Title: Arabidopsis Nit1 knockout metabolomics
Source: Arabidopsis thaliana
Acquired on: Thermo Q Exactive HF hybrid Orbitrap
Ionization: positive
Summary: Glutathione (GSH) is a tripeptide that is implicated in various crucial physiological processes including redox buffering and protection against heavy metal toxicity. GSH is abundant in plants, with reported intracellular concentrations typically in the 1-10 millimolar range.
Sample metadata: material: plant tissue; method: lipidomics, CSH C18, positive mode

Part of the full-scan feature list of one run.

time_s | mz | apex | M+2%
500 | 355.336 | 2.0e6 | -
500 | 161.133 | 2.0e6 | -
500 | 449.415 | 2.0e6 | -
500 | 749.623 | 1.9e6 | -
500 | 137.133 | 1.9e6 | -
500 | 147.117 | 1.5e6 | -
500 | 461.415 | 1.5e6 | -
500 | 287.274 | 1.4e6 | -
500 | 299.274 | 1.3e6 | -
500 | 133.101 | 1.2e6 | -
500 | 175.148 | 1.2e6 | -
500 | 367.336 | 1.2e6 | -
500 | 557.508 | 1.2e6 | -
500 | 435.399 | 9.9e5 | -
500 | 159.117 | 9.2e5 | -
500 | 247.242 | 9.1e5 | -
500 | 229.195 | 9.0e5 | -
500 | 297.258 | 8.9e5 | -
500 | 233.227 | 8.5e5 | -
500 | 413.321 | 8.5e5 | -
500 | 173.133 | 8.3e5 | -
500 | 744.704 | 8.2e5 | -
500 | 170.410 | 7.5e5 | -
500 | 145.101 | 7.4e5 | -
500 | 717.041 | 7.3e5 | -
500 | 573.540 | 7.1e5 | -
500 | 243.211 | 7.0e5 | -
500 | 503.462 | 6.9e5 | -
500 | 673.593 | 6.8e5 | -
500 | 519.493 | 6.3e5 | -
500 | 283.242 | 6.0e5 | -
500 | 179.420 | 4.8e6 | -
500 | 203.180 | 4.7e6 | -
500 | 531.493 | 4.5e6 | 6
500 | 599.555 | 3.7e6 | -
500 | 463.430 | 3.3e6 | -
500 | 545.509 | 2.9e6 | -
500 | 717.615 | 2.5e6 | -
500 | 325.289 | 2.4e6 | -
500 | 421.383 | 2.4e6 | -
